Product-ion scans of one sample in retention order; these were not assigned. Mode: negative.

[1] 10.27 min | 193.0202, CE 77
above 30% of base peak: m/z 61.988
5-30%: m/z 108.043
below 5%: m/z 77.029, 45.994

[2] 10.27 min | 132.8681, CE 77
above 30% of base peak: m/z 132.868
below 5%: m/z 89.206, 59.884, 105.151

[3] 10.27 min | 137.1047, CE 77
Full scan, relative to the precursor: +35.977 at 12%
above 30% of base peak: m/z 137.105
5-30%: m/z 78.211

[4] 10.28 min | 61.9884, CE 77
above 30% of base peak: m/z 61.988
5-30%: m/z 45.994

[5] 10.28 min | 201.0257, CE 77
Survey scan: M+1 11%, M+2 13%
above 30% of base peak: m/z 59.014
5-30%: m/z 157.036
below 5%: m/z 201.027, 78.869

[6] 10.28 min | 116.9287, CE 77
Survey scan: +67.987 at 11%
above 30% of base peak: m/z 116.929, 99.926
5-30%: m/z 49.317, 52.794, 58.640, 60.050, 108.713

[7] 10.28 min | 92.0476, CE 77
above 30% of base peak: m/z 92.048, 65.015
5-30%: m/z 47.310, 42.660, 40.507

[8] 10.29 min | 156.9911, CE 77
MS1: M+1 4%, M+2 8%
above 30% of base peak: m/z 59.014
5-30%: m/z 51.245
below 5%: m/z 45.481, 42.228, 119.583, 129.380, 111.231

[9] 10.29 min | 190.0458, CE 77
above 30% of base peak: m/z 108.043, 77.029
5-30%: m/z 172.786, 98.954

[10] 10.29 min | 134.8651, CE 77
above 30% of base peak: m/z 134.866
below 5%: m/z 129.498, 86.199, 51.899, 54.715

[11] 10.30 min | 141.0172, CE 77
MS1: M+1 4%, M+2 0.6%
above 30% of base peak: m/z 59.014

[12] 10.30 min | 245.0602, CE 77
above 30% of base peak: m/z 160.082, 61.989
5-30%: m/z 98.063

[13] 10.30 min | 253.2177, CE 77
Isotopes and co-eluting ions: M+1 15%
above 30% of base peak: m/z 253.218
5-30%: m/z 116.169

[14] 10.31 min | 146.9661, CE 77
above 30% of base peak: m/z 61.988
below 5%: m/z 45.994

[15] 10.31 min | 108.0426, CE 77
above 30% of base peak: m/z 77.029, 108.043

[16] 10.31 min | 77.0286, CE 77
above 30% of base peak: m/z 77.029
5-30%: m/z 50.925

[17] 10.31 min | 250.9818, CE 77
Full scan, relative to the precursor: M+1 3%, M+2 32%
above 30% of base peak: m/z 75.591, 77.540, 214.572, 55.394

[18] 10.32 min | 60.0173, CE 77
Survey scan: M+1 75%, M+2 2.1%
above 30% of base peak: m/z 60.017

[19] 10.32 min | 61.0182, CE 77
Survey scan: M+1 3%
above 30% of base peak: m/z 61.018

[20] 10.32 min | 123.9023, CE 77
above 30% of base peak: m/z 123.902
5-30%: m/z 41.015, 104.101

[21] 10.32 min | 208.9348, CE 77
above 30% of base peak: m/z 74.446, 118.843, 166.271, 92.815

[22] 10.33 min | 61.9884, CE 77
above 30% of base peak: m/z 61.988
5-30%: m/z 45.994

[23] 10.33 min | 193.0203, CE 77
above 30% of base peak: m/z 61.988
5-30%: m/z 108.043, 85.876, 144.000
below 5%: m/z 77.029

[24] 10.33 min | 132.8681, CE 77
above 30% of base peak: m/z 132.868
below 5%: m/z 62.673, 43.299, 114.679, 43.294, 123.803

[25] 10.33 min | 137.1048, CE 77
above 30% of base peak: m/z 137.105
5-30%: m/z 95.072

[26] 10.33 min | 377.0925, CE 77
above 30% of base peak: m/z 168.994, 160.083, 218.017, 77.902, 199.013

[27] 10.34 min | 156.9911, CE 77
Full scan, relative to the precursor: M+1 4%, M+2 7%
above 30% of base peak: m/z 59.014
5-30%: m/z 75.078, 129.042
below 5%: m/z 49.064

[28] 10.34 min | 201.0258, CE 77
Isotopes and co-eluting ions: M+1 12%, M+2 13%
above 30% of base peak: m/z 59.014
5-30%: m/z 201.026, 157.036
below 5%: m/z 138.178, 71.063

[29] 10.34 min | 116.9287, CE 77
above 30% of base peak: m/z 116.929, 99.926
5-30%: m/z 73.030, 71.050, 44.073

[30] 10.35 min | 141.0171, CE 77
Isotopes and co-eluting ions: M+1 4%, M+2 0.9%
above 30% of base peak: m/z 59.014

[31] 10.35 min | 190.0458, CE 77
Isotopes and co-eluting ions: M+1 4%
above 30% of base peak: m/z 108.042
5-30%: m/z 77.029, 64.309, 151.428, 91.415, 55.655, 65.081, 158.601, 45.516

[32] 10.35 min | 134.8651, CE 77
above 30% of base peak: m/z 134.866
below 5%: m/z 111.918

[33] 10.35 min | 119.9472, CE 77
above 30% of base peak: m/z 61.988
5-30%: m/z 62.974

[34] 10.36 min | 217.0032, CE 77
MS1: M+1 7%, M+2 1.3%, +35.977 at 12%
above 30% of base peak: m/z 59.014, 174.993
5-30%: m/z 217.004
below 5%: m/z 68.907, 171.838

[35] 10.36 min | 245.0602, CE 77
above 30% of base peak: m/z 160.083, 61.989
5-30%: m/z 143.056, 166.020, 202.959

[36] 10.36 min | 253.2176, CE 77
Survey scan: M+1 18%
above 30% of base peak: m/z 253.217
5-30%: m/z 67.224

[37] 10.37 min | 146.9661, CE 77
above 30% of base peak: m/z 61.988
below 5%: m/z 45.994

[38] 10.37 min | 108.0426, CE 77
above 30% of base peak: m/z 77.029, 108.042
below 5%: m/z 52.978, 56.941, 55.947

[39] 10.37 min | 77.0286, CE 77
above 30% of base peak: m/z 77.029
5-30%: m/z 55.962, 54.486

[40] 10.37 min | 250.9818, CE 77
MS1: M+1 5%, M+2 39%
above 30% of base peak: m/z 60.868, 128.065

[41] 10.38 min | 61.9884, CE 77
above 30% of base peak: m/z 61.988
5-30%: m/z 45.994

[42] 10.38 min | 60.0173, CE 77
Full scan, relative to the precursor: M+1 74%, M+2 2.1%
above 30% of base peak: m/z 60.017

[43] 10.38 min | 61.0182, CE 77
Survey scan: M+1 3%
above 30% of base peak: m/z 61.018
below 5%: m/z 58.056

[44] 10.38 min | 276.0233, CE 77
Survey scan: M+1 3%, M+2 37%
above 30% of base peak: m/z 168.994, 171.009, 185.026, 197.000

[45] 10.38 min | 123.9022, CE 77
above 30% of base peak: m/z 123.902
5-30%: m/z 85.717, 101.887, 86.791, 44.733

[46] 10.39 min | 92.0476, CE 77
above 30% of base peak: m/z 92.048, 65.015
5-30%: m/z 56.876, 40.708, 43.173

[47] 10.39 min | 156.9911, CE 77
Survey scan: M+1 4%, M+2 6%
above 30% of base peak: m/z 59.014
5-30%: m/z 77.622
below 5%: m/z 43.246, 43.745

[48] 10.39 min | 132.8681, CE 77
above 30% of base peak: m/z 132.868
below 5%: m/z 97.579

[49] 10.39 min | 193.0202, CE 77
above 30% of base peak: m/z 61.988
5-30%: m/z 169.990, 45.853, 110.300, 46.663, 137.676

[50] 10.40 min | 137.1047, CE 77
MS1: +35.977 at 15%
above 30% of base peak: m/z 137.105
5-30%: m/z 58.983

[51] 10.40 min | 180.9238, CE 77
above 30% of base peak: m/z 83.025
5-30%: m/z 84.409, 42.625, 78.039, 150.494, 72.518, 46.015

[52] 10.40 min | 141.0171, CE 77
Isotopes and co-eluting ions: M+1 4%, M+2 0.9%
above 30% of base peak: m/z 59.014

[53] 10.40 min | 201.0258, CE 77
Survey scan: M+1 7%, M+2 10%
above 30% of base peak: m/z 59.014
5-30%: m/z 157.036
below 5%: m/z 201.027, 142.118

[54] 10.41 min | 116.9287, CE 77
above 30% of base peak: m/z 116.929, 99.926
5-30%: m/z 113.098, 88.695, 42.103, 44.283, 42.820

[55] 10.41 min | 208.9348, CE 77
above 30% of base peak: m/z 191.295, 157.435

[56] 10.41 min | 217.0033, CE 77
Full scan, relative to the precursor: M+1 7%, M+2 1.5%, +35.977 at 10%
above 30% of base peak: m/z 59.014
5-30%: m/z 174.993, 217.003
below 5%: m/z 143.918

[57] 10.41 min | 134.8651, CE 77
above 30% of base peak: m/z 134.866
below 5%: m/z 49.779, 51.318

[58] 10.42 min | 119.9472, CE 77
above 30% of base peak: m/z 61.988
5-30%: m/z 65.086, 86.259, 80.729, 54.598

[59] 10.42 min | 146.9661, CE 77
above 30% of base peak: m/z 61.988
below 5%: m/z 45.994

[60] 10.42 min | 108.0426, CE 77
above 30% of base peak: m/z 77.029, 108.043
5-30%: m/z 73.939, 78.705, 51.454, 75.498, 51.313

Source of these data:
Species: Escherichia coli
Acquired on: Thermo Orbitrap Exploris 240
Run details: treatment: untreated growth control; strain: clinical isolate; time: 4 h; material: bacterial cell pellet
Title: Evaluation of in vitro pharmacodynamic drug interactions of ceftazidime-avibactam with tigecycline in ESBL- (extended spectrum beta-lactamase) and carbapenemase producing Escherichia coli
